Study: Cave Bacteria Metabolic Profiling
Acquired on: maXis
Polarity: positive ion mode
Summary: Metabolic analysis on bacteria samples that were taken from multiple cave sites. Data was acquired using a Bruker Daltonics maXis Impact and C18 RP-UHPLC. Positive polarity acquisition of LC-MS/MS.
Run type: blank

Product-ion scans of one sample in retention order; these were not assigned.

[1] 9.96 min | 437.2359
mz = [141.923, 172.105, 176.938, 183.080, 257.137, 271.884, 273.098, 274.055, 309.085, 335.224, 359.245, 374.951, 384.242, 437.237];
intensity = [11, 12, 12, 11, 11, 12, 11, 12, 15, 12, 12, 12, 11, 100];

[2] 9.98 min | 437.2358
mz = [137.000, 169.938, 178.047, 192.068, 230.069, 231.071, 245.071, 257.992, 268.079, 298.082, 326.008, 396.245, 435.215, 437.232];
intensity = [13, 13, 13, 14, 16, 17, 13, 13, 13, 13, 13, 13, 13, 100];

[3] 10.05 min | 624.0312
mz = [351.958, 393.970, 415.971, 455.987, 475.990, 477.988, 540.006, 541.003, 558.012, 622.029, 624.032];
intensity = [2, 4, 3, 3, 3, 4, 11, 2, 5, 100, 3];

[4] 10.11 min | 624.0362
mz = [331.953, 393.970, 413.976, 415.973, 455.985, 475.992, 477.988, 540.006, 558.014, 622.029];
intensity = [2, 3, 2, 2, 3, 4, 6, 14, 6, 100];

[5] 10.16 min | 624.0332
mz = [289.945, 331.953, 351.961, 393.971, 413.977, 415.969, 455.985, 475.993, 477.988, 540.007, 541.007, 558.016, 622.029, 624.033];
intensity = [3, 3, 2, 4, 3, 3, 5, 4, 5, 16, 3, 8, 100, 3];

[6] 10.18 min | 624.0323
mz = [287.948, 331.953, 349.964, 393.972, 413.977, 415.972, 455.987, 475.994, 477.988, 540.005, 541.009, 558.015, 622.029, 624.038];
intensity = [2, 2, 2, 6, 4, 2, 4, 3, 9, 19, 2, 8, 100, 3];

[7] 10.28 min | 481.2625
mz = [152.156, 172.095, 176.970, 200.135, 207.127, 212.091, 213.030, 249.155, 293.168, 311.666, 337.138, 341.241, 375.217, 481.262];
intensity = [11, 16, 9, 10, 10, 9, 9, 9, 9, 9, 9, 9, 9, 100];

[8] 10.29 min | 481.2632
mz = [105.033, 137.970, 172.094, 186.109, 188.103, 213.881, 243.099, 254.098, 255.035, 268.786, 295.213, 306.156, 442.307, 481.262];
intensity = [8, 7, 15, 9, 8, 9, 7, 27, 9, 7, 8, 8, 9, 100];

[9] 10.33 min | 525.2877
mz = [157.022, 167.035, 172.093, 187.115, 240.084, 287.184, 313.173, 326.866, 331.244, 373.839, 399.365, 417.913, 469.320, 525.283];
intensity = [6, 7, 12, 6, 7, 6, 9, 7, 6, 6, 7, 6, 6, 100];

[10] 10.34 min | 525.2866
mz = [165.165, 172.099, 173.096, 176.993, 207.207, 239.096, 249.110, 297.056, 328.828, 331.139, 353.975, 359.189, 389.120, 525.287];
intensity = [9, 11, 13, 8, 9, 8, 13, 9, 10, 11, 9, 8, 9, 100];

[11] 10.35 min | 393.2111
mz = [107.086, 131.002, 145.015, 146.987, 149.023, 153.000, 173.960, 175.147, 189.083, 229.069, 255.978, 312.111, 357.195, 393.208];
intensity = [13, 24, 12, 15, 28, 12, 13, 12, 12, 12, 15, 15, 18, 100];

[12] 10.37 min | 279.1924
mz = [113.067, 121.029, 144.994, 149.023, 160.959, 163.107, 170.963, 172.094, 190.169, 192.992, 201.047, 206.087, 209.151, 256.083];
intensity = [12, 11, 12, 100, 13, 14, 11, 18, 13, 11, 13, 12, 11, 12];

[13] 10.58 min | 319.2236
mz = [153.982, 186.006, 197.977, 215.033, 227.983, 230.000, 230.986, 245.994, 248.008, 260.011, 260.993, 278.022, 290.022, 308.032];
intensity = [11, 19, 9, 13, 24, 24, 12, 39, 16, 71, 9, 88, 77, 100];

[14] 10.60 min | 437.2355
mz = [132.986, 133.108, 149.023, 161.022, 197.087, 291.162, 302.142, 315.216, 343.013, 383.821, 389.370, 402.230, 425.119, 437.235];
intensity = [10, 9, 9, 11, 11, 11, 17, 10, 10, 10, 10, 12, 11, 100];

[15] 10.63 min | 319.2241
mz = [186.007, 197.976, 201.023, 215.032, 227.984, 230.003, 230.982, 233.043, 245.994, 248.008, 260.011, 278.021, 290.021, 308.032];
intensity = [7, 6, 5, 12, 16, 10, 5, 5, 30, 18, 64, 74, 63, 100];

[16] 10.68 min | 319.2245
mz = [186.008, 197.973, 215.034, 215.986, 227.985, 230.001, 230.987, 245.996, 248.010, 260.010, 278.023, 278.059, 290.022, 308.032];
intensity = [8, 8, 13, 8, 21, 6, 7, 33, 14, 73, 100, 6, 67, 96];

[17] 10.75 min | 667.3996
mz = [158.961, 219.174, 226.091, 236.047, 271.196, 307.127, 344.229, 361.279, 367.806, 389.344, 525.375, 544.946, 622.026, 667.401];
intensity = [12, 14, 11, 10, 10, 11, 10, 9, 9, 10, 11, 10, 17, 100];

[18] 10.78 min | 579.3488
mz = [142.988, 154.116, 167.087, 172.097, 184.891, 188.171, 243.198, 301.140, 355.229, 389.280, 493.238, 509.298, 570.628, 579.348];
intensity = [6, 6, 6, 6, 6, 6, 7, 11, 6, 8, 10, 7, 7, 100];

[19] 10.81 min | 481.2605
mz = [158.099, 172.097, 184.891, 193.014, 201.022, 209.128, 225.163, 321.180, 322.242, 337.141, 426.202, 461.429, 461.463, 481.262];
intensity = [7, 10, 7, 6, 7, 7, 7, 7, 7, 7, 7, 10, 8, 100];

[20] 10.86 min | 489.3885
mz = [139.097, 149.150, 213.158, 221.136, 351.248, 373.232, 383.299, 392.081, 443.389, 445.364, 452.709, 487.364, 487.412, 489.391];
intensity = [13, 17, 13, 13, 17, 19, 14, 13, 19, 18, 15, 27, 51, 100];

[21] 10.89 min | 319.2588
mz = [153.981, 186.008, 215.031, 215.984, 227.983, 230.000, 230.985, 233.044, 245.996, 248.010, 260.010, 278.021, 290.022, 308.032];
intensity = [11, 11, 10, 9, 23, 17, 7, 6, 23, 22, 69, 78, 65, 100];

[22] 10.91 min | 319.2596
mz = [153.982, 167.011, 197.977, 201.018, 215.032, 227.984, 230.002, 230.983, 245.995, 248.011, 260.011, 278.021, 290.021, 308.032];
intensity = [9, 5, 5, 10, 14, 20, 13, 5, 19, 13, 58, 65, 61, 100];

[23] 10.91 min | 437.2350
mz = [97.102, 133.100, 142.978, 146.001, 154.991, 163.003, 171.822, 182.051, 226.130, 269.197, 277.250, 403.359, 435.223, 437.236];
intensity = [7, 8, 8, 9, 8, 8, 8, 9, 8, 10, 7, 8, 9, 100];

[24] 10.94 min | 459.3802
mz = [131.081, 158.075, 158.963, 175.810, 184.889, 218.164, 236.120, 309.182, 332.779, 393.208, 413.305, 457.313, 457.363, 459.379];
intensity = [13, 14, 13, 12, 19, 13, 14, 13, 14, 13, 13, 35, 31, 100];

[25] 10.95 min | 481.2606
mz = [95.053, 111.118, 137.131, 153.007, 185.132, 217.197, 237.181, 343.217, 441.291, 442.298, 445.406, 462.422, 479.442, 481.259];
intensity = [6, 7, 6, 7, 6, 6, 6, 9, 8, 6, 7, 10, 7, 100];

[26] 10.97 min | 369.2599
mz = [108.088, 125.057, 145.101, 169.014, 184.887, 189.003, 191.149, 203.028, 203.093, 304.041, 321.134, 327.231, 328.226, 369.260];
intensity = [9, 10, 9, 9, 20, 9, 10, 12, 9, 9, 10, 15, 12, 100];

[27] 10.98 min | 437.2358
mz = [79.019, 113.060, 139.109, 184.890, 186.112, 220.959, 230.126, 299.236, 310.179, 377.229, 394.406, 401.382, 435.310, 437.235];
intensity = [9, 9, 11, 12, 9, 9, 9, 9, 9, 9, 10, 10, 12, 100];

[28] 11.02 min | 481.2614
mz = [109.099, 113.149, 137.098, 140.098, 141.993, 168.996, 212.239, 216.075, 263.177, 387.193, 417.404, 433.327, 441.294, 481.260];
intensity = [14, 8, 9, 11, 8, 8, 8, 8, 8, 9, 11, 8, 9, 100];

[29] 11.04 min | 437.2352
mz = [147.185, 149.021, 161.095, 163.146, 172.098, 184.888, 228.895, 240.083, 288.151, 301.296, 393.323, 398.682, 399.199, 437.236];
intensity = [7, 7, 9, 7, 6, 10, 6, 7, 7, 7, 6, 7, 6, 100];

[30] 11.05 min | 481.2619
mz = [61.093, 111.082, 120.985, 121.031, 148.042, 155.018, 178.996, 185.893, 228.120, 240.105, 299.807, 358.217, 479.247, 481.263];
intensity = [11, 10, 9, 10, 9, 10, 14, 9, 9, 9, 9, 9, 9, 100];

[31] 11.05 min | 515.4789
mz = [109.101, 123.080, 137.054, 143.014, 172.973, 195.116, 219.066, 257.163, 310.839, 403.352, 450.361, 469.402, 513.393, 515.474];
intensity = [17, 18, 18, 17, 16, 16, 16, 17, 16, 18, 16, 18, 33, 100];

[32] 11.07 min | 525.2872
mz = [158.971, 166.989, 172.096, 202.015, 252.876, 253.865, 334.307, 368.119, 381.330, 405.282, 413.309, 522.601, 523.590, 525.285];
intensity = [7, 7, 7, 9, 7, 7, 7, 8, 7, 7, 7, 12, 10, 100];

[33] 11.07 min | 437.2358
mz = [90.903, 95.033, 109.098, 135.117, 149.022, 167.035, 170.062, 173.009, 184.886, 198.012, 283.216, 313.166, 394.397, 437.234];
intensity = [6, 5, 12, 5, 14, 5, 6, 6, 10, 5, 5, 6, 8, 100];

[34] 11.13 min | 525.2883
mz = [151.147, 162.998, 172.097, 184.891, 187.030, 252.875, 254.245, 275.172, 358.161, 456.346, 464.248, 482.417, 485.433, 525.288];
intensity = [8, 9, 18, 16, 8, 14, 8, 8, 8, 9, 9, 8, 8, 100];

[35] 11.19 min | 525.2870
mz = [97.098, 107.972, 240.056, 301.213, 305.228, 311.290, 325.176, 381.329, 392.727, 481.277, 483.389, 523.423, 523.602, 525.286];
intensity = [7, 6, 6, 7, 8, 6, 6, 11, 7, 7, 6, 9, 7, 100];

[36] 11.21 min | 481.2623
mz = [109.101, 148.924, 172.099, 190.996, 224.189, 269.115, 285.200, 308.795, 441.298, 442.300, 445.396, 455.251, 462.845, 481.261];
intensity = [7, 7, 8, 7, 7, 8, 7, 8, 11, 11, 10, 7, 7, 100];

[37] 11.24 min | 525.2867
mz = [115.964, 123.116, 141.996, 148.122, 157.042, 158.101, 175.079, 183.061, 402.753, 426.174, 478.851, 482.861, 499.320, 525.289];
intensity = [8, 8, 8, 8, 8, 9, 8, 8, 8, 8, 8, 10, 10, 100];

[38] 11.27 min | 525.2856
mz = [79.987, 107.968, 158.998, 175.993, 184.889, 192.923, 253.105, 319.889, 414.903, 443.788, 458.348, 523.268, 523.591, 525.287];
intensity = [8, 9, 8, 8, 10, 9, 9, 9, 9, 10, 8, 9, 8, 100];

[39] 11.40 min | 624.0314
mz = [331.951, 393.966, 415.973, 455.988, 475.992, 477.990, 540.004, 541.004, 558.014, 622.029, 624.032];
intensity = [2, 3, 3, 2, 4, 5, 12, 2, 7, 100, 3];

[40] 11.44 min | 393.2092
mz = [149.022, 153.021, 158.996, 165.035, 174.988, 209.080, 219.885, 227.052, 299.081, 327.163, 327.226, 346.191, 391.201, 393.207];
intensity = [33, 19, 28, 14, 18, 40, 15, 14, 15, 22, 15, 30, 14, 100];

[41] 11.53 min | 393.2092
mz = [100.075, 149.023, 175.969, 184.988, 213.036, 215.060, 241.082, 249.102, 276.056, 309.896, 327.157, 347.205, 349.267, 393.208];
intensity = [9, 16, 9, 9, 10, 15, 10, 10, 11, 11, 14, 10, 9, 100];

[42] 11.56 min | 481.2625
mz = [109.107, 118.971, 175.150, 250.865, 277.118, 319.796, 344.232, 346.391, 356.710, 362.815, 421.215, 446.527, 478.268, 481.262];
intensity = [8, 10, 11, 10, 9, 11, 9, 10, 9, 10, 9, 10, 9, 100];

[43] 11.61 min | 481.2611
mz = [109.097, 202.897, 216.997, 254.172, 271.102, 308.966, 310.901, 314.317, 396.895, 397.120, 423.179, 426.711, 435.328, 481.260];
intensity = [8, 7, 8, 7, 8, 8, 8, 7, 8, 8, 8, 8, 9, 100];

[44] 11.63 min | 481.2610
mz = [107.082, 172.143, 198.961, 211.039, 280.050, 292.817, 299.136, 318.121, 375.686, 376.793, 379.936, 385.794, 479.242, 481.261];
intensity = [9, 11, 10, 9, 12, 9, 10, 9, 9, 9, 11, 10, 12, 100];

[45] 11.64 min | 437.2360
mz = [155.980, 172.098, 188.013, 203.873, 213.088, 223.050, 244.077, 254.803, 254.933, 264.925, 303.983, 332.219, 338.793, 437.236];
intensity = [9, 11, 8, 9, 11, 9, 8, 9, 9, 9, 8, 9, 11, 100];

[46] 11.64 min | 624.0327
mz = [393.970, 413.977, 455.986, 475.994, 477.988, 540.005, 541.003, 558.017, 622.029, 624.031];
intensity = [3, 4, 2, 3, 5, 13, 2, 3, 100, 3];

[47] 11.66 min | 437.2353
mz = [117.967, 120.900, 157.022, 253.023, 278.171, 299.831, 305.166, 315.379, 324.284, 330.958, 331.222, 335.845, 377.850, 437.235];
intensity = [12, 11, 13, 13, 13, 12, 16, 12, 11, 11, 13, 13, 11, 100];

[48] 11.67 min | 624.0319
mz = [393.971, 455.989, 475.994, 477.989, 540.005, 541.006, 558.017, 622.029, 624.031];
intensity = [3, 3, 3, 6, 13, 2, 4, 100, 2];

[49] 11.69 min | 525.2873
mz = [169.195, 174.900, 214.913, 272.859, 313.201, 331.236, 359.302, 409.306, 417.807, 426.465, 426.797, 464.009, 472.832, 525.291];
intensity = [9, 21, 12, 13, 9, 9, 11, 9, 9, 10, 8, 9, 9, 100];

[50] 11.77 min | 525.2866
mz = [114.090, 238.973, 292.024, 309.154, 346.771, 353.294, 393.989, 431.413, 456.388, 459.130, 463.345, 465.251, 515.697, 525.286];
intensity = [10, 9, 9, 10, 8, 9, 9, 8, 8, 10, 8, 9, 9, 100];

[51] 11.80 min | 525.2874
mz = [192.907, 214.914, 223.977, 248.896, 249.111, 250.940, 354.894, 374.743, 400.247, 409.873, 416.990, 441.118, 483.175, 525.285];
intensity = [16, 30, 15, 20, 12, 13, 13, 17, 12, 12, 14, 13, 13, 100];

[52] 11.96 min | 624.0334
mz = [393.970, 415.971, 455.985, 475.994, 477.990, 540.005, 541.008, 558.017, 622.029, 624.035];
intensity = [3, 3, 2, 6, 5, 13, 2, 5, 100, 2];

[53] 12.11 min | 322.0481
mz = [183.007, 215.035, 227.985, 230.001, 230.986, 245.996, 248.009, 260.010, 260.995, 278.022, 290.021, 291.024, 308.032, 322.049];
intensity = [8, 8, 15, 16, 7, 26, 14, 71, 9, 93, 66, 7, 100, 50];

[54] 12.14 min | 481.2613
mz = [172.089, 203.113, 277.833, 313.207, 315.227, 319.277, 350.822, 352.794, 357.770, 373.063, 377.905, 404.854, 448.802, 481.262];
intensity = [11, 10, 9, 11, 9, 10, 10, 10, 9, 11, 9, 11, 9, 100];

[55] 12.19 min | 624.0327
mz = [393.972, 413.975, 415.973, 455.986, 475.992, 477.987, 540.007, 558.016, 622.029, 624.031];
intensity = [4, 2, 2, 3, 2, 7, 12, 4, 100, 3];

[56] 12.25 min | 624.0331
mz = [331.952, 393.970, 413.975, 415.972, 455.989, 475.993, 477.987, 540.006, 558.016, 622.029, 624.034];
intensity = [2, 3, 3, 3, 3, 3, 6, 12, 5, 100, 2];

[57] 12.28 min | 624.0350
mz = [393.969, 413.975, 455.988, 475.992, 477.988, 540.005, 558.018, 622.028, 624.036];
intensity = [4, 2, 3, 2, 6, 12, 5, 100, 4];

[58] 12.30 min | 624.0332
mz = [393.972, 413.978, 415.972, 455.987, 475.994, 477.990, 540.005, 541.009, 558.015, 622.029, 624.034];
intensity = [4, 2, 3, 2, 3, 5, 13, 2, 5, 100, 3];

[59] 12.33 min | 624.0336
mz = [393.969, 415.971, 455.986, 475.994, 477.989, 540.006, 558.016, 622.029];
intensity = [4, 2, 3, 3, 5, 13, 5, 100];

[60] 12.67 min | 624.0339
mz = [331.953, 351.958, 393.971, 413.975, 415.974, 455.990, 475.995, 477.988, 540.006, 558.016, 622.029, 624.034];
intensity = [2, 2, 3, 3, 2, 4, 4, 7, 14, 6, 100, 3];

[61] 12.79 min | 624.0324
mz = [331.956, 393.969, 415.974, 455.986, 475.992, 477.987, 540.005, 558.016, 622.029, 624.032];
intensity = [2, 4, 3, 4, 3, 6, 13, 4, 100, 2];

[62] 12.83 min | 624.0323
mz = [331.953, 393.971, 413.976, 415.974, 455.987, 475.995, 477.987, 540.005, 558.016, 622.029, 624.030];
intensity = [2, 4, 2, 2, 3, 3, 7, 14, 4, 100, 2];

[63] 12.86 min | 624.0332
mz = [393.969, 413.977, 415.970, 455.984, 475.993, 477.990, 540.005, 558.019, 622.029, 624.034];
intensity = [3, 2, 3, 3, 3, 6, 14, 5, 100, 2];

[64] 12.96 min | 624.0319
mz = [331.952, 393.971, 415.974, 455.987, 475.993, 477.990, 540.005, 541.009, 558.016, 622.029, 624.034];
intensity = [2, 4, 3, 3, 3, 5, 14, 3, 5, 100, 2];

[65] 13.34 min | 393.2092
mz = [126.990, 130.136, 149.022, 150.024, 163.031, 176.029, 188.089, 271.076, 297.893, 303.182, 319.391, 329.172, 345.196, 393.209];
intensity = [6, 7, 62, 14, 6, 6, 5, 8, 5, 6, 6, 6, 6, 100];

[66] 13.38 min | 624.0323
mz = [331.952, 393.971, 415.971, 455.986, 475.993, 477.988, 540.006, 558.015, 622.029, 624.031];
intensity = [2, 4, 3, 2, 2, 6, 13, 5, 100, 3];

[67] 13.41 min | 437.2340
mz = [155.980, 160.941, 169.997, 174.000, 186.112, 211.064, 212.085, 238.061, 253.997, 295.195, 303.906, 349.854, 358.849, 437.235];
intensity = [7, 7, 11, 8, 7, 12, 10, 8, 7, 7, 7, 7, 8, 100];

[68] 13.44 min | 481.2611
mz = [140.142, 172.097, 207.971, 219.148, 233.000, 254.095, 309.857, 323.139, 331.220, 361.191, 409.828, 478.285, 478.320, 481.260];
intensity = [6, 16, 6, 6, 6, 6, 7, 7, 8, 6, 6, 6, 7, 100];

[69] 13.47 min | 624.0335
mz = [331.953, 351.960, 393.970, 413.976, 415.971, 455.985, 475.992, 477.988, 540.006, 558.016, 622.029, 624.035];
intensity = [3, 2, 4, 2, 2, 4, 3, 6, 15, 5, 100, 3];

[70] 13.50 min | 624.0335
mz = [331.953, 393.969, 413.976, 415.971, 455.987, 475.991, 477.988, 540.005, 558.016, 622.029, 624.033];
intensity = [2, 5, 2, 2, 4, 5, 7, 13, 4, 100, 2];

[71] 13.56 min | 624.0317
mz = [331.953, 393.972, 415.971, 455.988, 475.992, 477.990, 540.006, 558.015, 622.030, 624.030];
intensity = [2, 3, 2, 2, 3, 5, 15, 4, 100, 2];

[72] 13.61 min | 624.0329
mz = [331.956, 393.970, 413.975, 455.985, 475.993, 477.989, 540.006, 541.007, 558.015, 622.029, 624.034];
intensity = [3, 4, 3, 4, 3, 6, 13, 2, 4, 100, 2];

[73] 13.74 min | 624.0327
mz = [331.953, 393.970, 413.977, 415.973, 455.986, 475.992, 477.989, 540.006, 541.006, 558.015, 622.029, 624.030];
intensity = [2, 3, 3, 3, 3, 3, 4, 13, 4, 5, 100, 3];

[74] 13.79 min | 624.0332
mz = [331.954, 351.959, 393.968, 413.977, 455.986, 475.994, 477.990, 540.005, 541.009, 558.016, 622.029, 624.034];
intensity = [2, 2, 4, 3, 4, 4, 6, 12, 3, 4, 100, 3];

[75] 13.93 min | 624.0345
mz = [331.952, 333.949, 393.969, 413.975, 455.990, 475.993, 477.988, 540.005, 541.007, 558.015, 622.029, 624.032];
intensity = [3, 2, 5, 3, 3, 3, 6, 15, 2, 4, 100, 2];

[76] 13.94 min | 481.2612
mz = [170.081, 172.098, 172.122, 195.088, 199.026, 255.057, 265.174, 278.897, 290.915, 303.072, 307.936, 331.964, 355.401, 481.262];
intensity = [8, 9, 9, 9, 8, 9, 9, 8, 11, 8, 9, 10, 10, 100];

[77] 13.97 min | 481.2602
mz = [172.095, 189.023, 231.900, 234.885, 255.022, 270.912, 313.813, 317.090, 352.882, 423.232, 424.866, 427.702, 479.231, 481.262];
intensity = [20, 9, 8, 9, 9, 8, 9, 8, 9, 10, 9, 9, 10, 100];

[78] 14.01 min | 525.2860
mz = [158.084, 172.098, 183.037, 212.879, 220.106, 271.088, 341.888, 362.084, 392.929, 407.029, 417.478, 432.079, 523.334, 525.290];
intensity = [9, 17, 9, 9, 9, 10, 14, 8, 9, 11, 9, 14, 9, 100];

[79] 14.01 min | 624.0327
mz = [393.970, 413.977, 415.970, 455.986, 475.992, 477.989, 540.006, 558.016, 622.029, 624.027];
intensity = [4, 2, 2, 3, 3, 6, 14, 4, 100, 3];

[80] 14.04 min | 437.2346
mz = [145.977, 153.017, 165.096, 215.054, 225.089, 236.946, 238.067, 312.846, 325.929, 340.919, 349.948, 381.139, 395.324, 437.235];
intensity = [11, 11, 14, 10, 10, 11, 10, 11, 12, 11, 12, 10, 11, 100];

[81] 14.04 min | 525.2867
mz = [97.077, 149.026, 158.966, 172.099, 186.110, 217.056, 249.144, 302.014, 341.984, 377.082, 492.836, 500.994, 523.271, 525.288];
intensity = [10, 9, 10, 10, 9, 11, 10, 8, 8, 9, 9, 9, 10, 100];

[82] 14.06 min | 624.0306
mz = [289.942, 331.955, 393.969, 413.978, 455.986, 475.991, 477.988, 540.005, 558.014, 622.029, 624.032];
intensity = [2, 3, 4, 3, 3, 5, 6, 15, 5, 100, 3];

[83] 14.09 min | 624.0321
mz = [289.944, 393.972, 415.973, 455.988, 475.994, 477.989, 540.007, 541.008, 558.017, 622.029, 624.033];
intensity = [2, 4, 3, 4, 5, 6, 12, 2, 6, 100, 2];

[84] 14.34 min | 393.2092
mz = [109.105, 116.984, 137.137, 141.093, 149.023, 170.994, 185.012, 279.193, 327.166, 337.196, 338.109, 347.192, 347.214, 393.207];
intensity = [12, 13, 12, 11, 50, 12, 12, 12, 12, 12, 13, 12, 12, 100];

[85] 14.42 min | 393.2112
mz = [109.103, 124.095, 149.022, 158.998, 178.937, 179.089, 184.025, 189.015, 247.079, 285.019, 347.190, 350.234, 371.135, 393.210];
intensity = [10, 10, 56, 11, 9, 10, 10, 11, 10, 9, 12, 11, 11, 100];

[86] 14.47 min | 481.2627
mz = [139.041, 172.098, 237.013, 254.102, 290.986, 293.208, 339.239, 402.785, 405.802, 407.394, 461.434, 478.746, 479.250, 481.262];
intensity = [7, 11, 7, 11, 8, 8, 7, 7, 7, 9, 10, 7, 10, 100];

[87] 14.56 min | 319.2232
mz = [183.008, 186.008, 197.973, 201.019, 215.034, 215.983, 227.986, 229.999, 245.997, 248.011, 260.010, 278.023, 290.022, 308.032];
intensity = [6, 6, 13, 9, 18, 8, 21, 19, 21, 18, 74, 82, 59, 100];

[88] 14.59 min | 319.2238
mz = [183.008, 186.007, 198.015, 215.034, 227.984, 230.001, 230.983, 245.996, 248.012, 260.011, 260.996, 278.021, 290.022, 308.031];
intensity = [7, 15, 6, 14, 17, 11, 10, 42, 20, 64, 8, 77, 56, 100];

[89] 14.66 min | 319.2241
mz = [186.007, 201.017, 215.033, 215.986, 227.984, 230.000, 230.987, 245.996, 248.012, 260.011, 278.021, 290.022, 308.033, 309.042];
intensity = [12, 6, 15, 7, 22, 12, 6, 29, 15, 59, 73, 67, 100, 6];

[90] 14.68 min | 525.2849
mz = [137.138, 141.020, 215.057, 301.144, 313.254, 327.237, 328.824, 333.233, 337.996, 372.055, 380.158, 522.594, 523.593, 525.285];
intensity = [8, 9, 8, 12, 9, 10, 9, 12, 9, 10, 9, 10, 16, 100];

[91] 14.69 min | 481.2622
mz = [139.905, 155.036, 167.036, 169.126, 175.150, 182.867, 235.239, 254.104, 268.939, 389.379, 437.380, 463.427, 479.260, 481.261];
intensity = [9, 9, 9, 9, 11, 8, 9, 12, 14, 9, 8, 13, 9, 100];
